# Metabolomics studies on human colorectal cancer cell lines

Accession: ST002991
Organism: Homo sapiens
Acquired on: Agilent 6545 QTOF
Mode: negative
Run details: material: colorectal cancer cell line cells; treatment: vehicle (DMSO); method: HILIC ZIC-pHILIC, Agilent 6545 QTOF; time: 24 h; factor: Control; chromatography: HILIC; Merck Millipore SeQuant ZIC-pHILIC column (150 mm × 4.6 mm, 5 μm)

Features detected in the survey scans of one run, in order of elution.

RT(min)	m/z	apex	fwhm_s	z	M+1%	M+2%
17.25	329.091	2.4e3	11	-	-	-
17.25	315.043	2.4e3	8	-	-	-
17.26	313.112	8.6e3	14	-	-	-
17.26	270.095	5.6e3	12	-	-	-
17.26	108.025	2.3e3	22	-	-	-
17.27	108.013	3.6e3	25	-	-	-
17.27	573.016	3.0e3	13	-	-	-
17.27	616.056	2.7e3	16	-	-	-
17.27	326.032	2.3e3	11	-	-	-
17.27	301.064	2.1e3	8	-	-	-
17.28	270.076	9.3e3	12	1	27	-
17.28	560.897	7.9e3	5	-	-	-
17.28	146.025	4.6e3	13	-	-	-
17.28	428.025	3.8e3	25	-	-	-
17.28	109.054	3.0e3	16	-	-	-
17.28	594.071	2.3e3	16	-	-	-
17.29	156.030	6.2e3	18	1	17	-
17.29	109.041	5.6e3	15	-	-	-
17.29	314.041	2.3e3	12	-	-	-
17.30	115.004	8.7e3	20	-	-	-
17.30	161.061	3.9e3	24	-	-	-
17.31	417.094	6.9e3	8	-	-	-
17.31	292.077	5.7e3	14	-	-	-
17.32	205.071	5.9e3	18	-	-	-
17.32	156.045	3.0e3	18	-	-	-
17.32	207.036	2.4e3	18	-	-	-
17.32	320.027	2.1e3	21	-	-	-
17.34	304.090	5.8e3	12	-	-	-
17.35	133.047	5.1e3	22	-	-	-
17.35	115.017	4.4e3	20	-	-	-
17.35	319.047	3.7e3	16	-	-	-
17.35	796.104	2.6e3	11	-	-	-
17.35	134.035	2.3e3	16	-	-	-
17.36	319.026	8.0e3	14	-	-	-
17.36	81.954	3.9e3	22	-	-	-
17.36	267.091	3.8e3	9	-	-	-
17.36	238.127	2.3e3	34	-	-	-
17.36	279.044	2.2e3	8	-	-	-
17.37	81.964	2.5e3	24	-	-	-
17.38	922.045	2.5e3	16	-	-	-
17.38	87.009	2.2e3	24	-	-	-
17.38	282.040	2.1e3	14	-	-	-
17.40	133.034	1.0e4	18	-	-	-
17.41	164.000	2.7e3	29	-	-	-
17.41	205.088	2.5e3	21	-	-	-
17.41	900.062	2.4e3	14	1	41	-
17.43	267.071	1.0e4	20	-	-	-
17.43	120.053	4.0e3	17	-	-	-
17.43	114.033	3.1e3	27	-	-	-
17.44	114.020	5.7e3	27	-	-	-
17.44	279.026	5.0e3	18	1	26	-
17.44	113.036	4.5e3	28	-	-	-
17.44	273.003	2.0e3	25	-	-	-
17.45	775.050	9.1e3	18	1	30	14
17.45	776.048	2.9e3	10	1	44	-
17.45	299.969	2.6e3	16	-	-	-
17.45	274.104	2.2e3	20	-	-	-
17.45	345.002	2.1e3	16	-	-	-
17.46	224.023	8.6e3	15	-	-	-
17.46	297.992	6.1e3	18	-	-	-
17.46	487.098	5.8e3	19	-	-	-
17.46	154.012	4.2e3	18	-	-	-
17.46	243.098	2.7e3	16	-	-	-
17.46	112.041	2.7e3	17	-	-	-
17.47	753.068	9.0e3	18	1	28	19
17.47	267.090	4.5e3	13	-	-	-
17.47	224.041	4.2e3	18	-	-	-
17.47	313.043	2.9e3	18	1	34	-
17.47	281.002	2.6e3	62	-	-	-
17.48	271.023	4.9e3	24	-	-	-
17.48	466.122	2.3e3	21	-	-	-
17.49	302.553	3.1e3	21	-	-	-
17.49	487.123	2.9e3	7	-	-	-
17.49	324.031	2.8e3	18	-	-	-
17.49	563.066	2.6e3	22	-	-	-
17.49	631.072	2.6e3	26	-	-	-
17.49	298.973	2.4e3	9	-	-	-
17.52	609.080	3.5e3	22	-	-	-
17.53	375.949	9.4e3	17	-	-	-
17.53	797.031	5.3e3	16	1	27	-
17.53	375.971	4.6e3	9	-	-	-
17.53	819.013	2.7e3	18	-	-	-
17.54	632.069	8.9e3	22	1	29	15
17.54	208.985	3.9e3	14	-	-	-
17.54	562.898	3.5e3	5	-	-	-
17.54	630.059	3.3e3	22	-	-	-
17.55	302.533	5.1e3	22	-	-	-
17.55	352.096	2.5e3	5	-	-	-
17.56	709.048	4.4e3	22	-	-	-
17.56	113.049	2.4e3	15	-	-	-
17.57	111.019	2.9e3	26	-	-	-
17.57	494.045	2.7e3	20	-	-	-
17.57	614.057	2.6e3	19	-	-	-
17.57	487.122	2.3e3	4	-	-	-
17.58	131.060	9.2e3	24	-	-	-
17.58	335.934	2.2e3	19	-	-	-
17.59	651.039	4.5e3	18	-	-	-
17.59	712.046	2.8e3	21	1	45	-
17.59	709.078	2.7e3	8	-	-	-
17.59	594.958	2.1e3	18	-	-	-
17.61	321.129	2.5e3	18	-	-	-
17.62	282.038	3.1e3	28	-	-	-
17.62	231.004	2.6e3	38	-	-	-
17.62	293.175	2.4e3	43	-	-	-
17.63	417.094	4.7e3	23	-	-	-
17.63	732.026	2.5e3	22	-	-	-
17.63	209.003	2.3e3	10	-	-	-
17.64	639.044	2.6e3	14	2	41	-
17.64	603.986	2.0e3	4	-	-	-
17.65	673.021	2.6e3	18	-	-	-
17.65	594.961	2.0e3	152	-	-	-
17.66	560.898	8.1e3	17	-	-	-
17.66	777.982	3.3e3	16	1	36	-
17.66	283.263	2.9e3	72	-	-	-
17.66	693.994	2.5e3	26	-	-	-
17.66	189.033	2.4e3	7	-	-	-
17.68	756.000	6.0e3	17	-	-	-
17.68	247.445	2.1e3	5	-	-	-
17.68	170.997	2.0e3	46	-	-	-
17.70	118.051	4.5e3	29	-	-	-
17.70	380.975	2.9e3	181	-	-	-
17.70	140.012	2.8e3	20	-	-	-
17.70	292.911	2.8e3	37	-	-	-
17.71	215.052	4.2e3	18	-	-	-
17.72	129.019	4.9e3	20	-	-	-
17.72	307.112	2.9e3	19	-	-	-
17.72	79.004	2.4e3	36	-	-	-
17.72	138.939	2.1e3	18	-	-	-
17.73	234.939	2.5e3	6	-	-	-
17.74	147.045	9.6e3	22	-	-	-
17.74	239.158	2.4e3	63	-	-	-
17.75	156.946	5.7e3	40	-	-	-
17.75	99.009	3.3e3	17	-	-	-
17.75	129.034	2.9e3	18	-	-	-
17.75	236.030	2.9e3	20	-	-	-
17.75	118.064	2.1e3	30	-	-	-
17.76	60.994	8.5e3	100	-	-	-
17.77	234.923	3.6e3	32	-	-	-
17.77	469.942	2.6e3	45	-	-	-
17.79	73.030	2.8e3	16	-	-	-
17.80	103.040	2.2e3	20	-	-	-
17.83	214.914	2.3e3	38	-	-	-
17.90	120.053	4.3e3	24	-	-	-
17.90	444.995	2.3e3	22	-	-	-
17.91	560.898	6.4e3	11	-	-	-
17.92	400.890	3.8e3	5	-	-	-
17.92	82.976	2.6e3	43	-	-	-
17.92	171.039	2.1e3	15	-	-	-
17.93	334.124	4.0e3	20	-	-	-
17.94	74.036	5.2e3	22	-	-	-
17.96	440.860	5.3e3	32	-	-	-
17.97	189.031	3.0e3	28	-	-	-
17.97	612.794	2.3e3	30	-	-	-
17.98	228.949	6.0e3	43	-	-	-
17.98	189.012	3.4e3	21	-	-	-
17.99	400.867	8.5e3	33	1	13	-
18.00	506.831	3.4e3	30	-	-	-
18.00	546.822	2.2e3	28	-	-	-
18.01	188.955	7.8e3	52	-	-	-
18.02	156.959	2.9e3	11	-	-	-
18.05	334.895	1.0e4	31	-	-	-
18.05	334.916	4.9e3	32	-	-	-
18.05	154.036	2.7e3	32	-	-	-
18.05	277.999	2.5e3	20	-	-	-
18.06	188.035	3.5e3	24	-	-	-
18.06	188.017	3.5e3	18	-	-	-
18.06	231.078	2.3e3	14	-	-	-
18.07	294.922	6.2e3	31	-	-	-
18.07	231.059	3.9e3	14	-	-	-
18.09	61.003	4.4e3	105	-	-	-
18.09	126.031	2.1e3	27	-	-	-
18.10	278.001	2.4e3	5	-	-	-
18.12	325.113	5.8e3	22	1	27	-
18.12	162.960	3.8e3	46	-	-	-
18.15	325.134	3.0e3	23	-	-	-
18.15	388.108	2.3e3	20	-	-	-
18.17	322.064	2.8e3	11	-	-	-
18.17	603.986	2.5e3	6	-	-	-
18.18	322.044	6.2e3	18	-	-	-
18.19	220.936	2.2e3	50	-	-	-
18.21	417.094	3.1e3	14	-	-	-
18.25	436.843	2.3e3	32	-	-	-
18.25	458.825	2.1e3	35	-	-	-
18.27	331.000	2.2e3	14	-	-	-
18.30	339.924	2.1e3	39	-	-	-
18.32	120.053	4.6e3	11	-	-	-
18.32	444.996	2.1e3	4	-	-	-
18.33	103.016	2.9e3	22	-	-	-
18.35	118.952	2.2e3	26	-	-	-
18.36	103.004	5.7e3	22	-	-	-
18.36	145.014	5.3e3	16	-	-	-
18.36	352.861	4.0e3	29	-	-	-
18.36	403.555	3.0e3	12	-	-	-
18.37	101.025	6.5e3	19	-	-	-
18.37	101.037	3.2e3	18	-	-	-
18.37	158.944	3.1e3	22	-	-	-
18.38	259.022	8.5e3	35	-	-	-
18.38	259.039	4.1e3	6	-	-	-
18.38	145.029	2.8e3	14	-	-	-
18.38	344.999	2.1e3	15	-	-	-
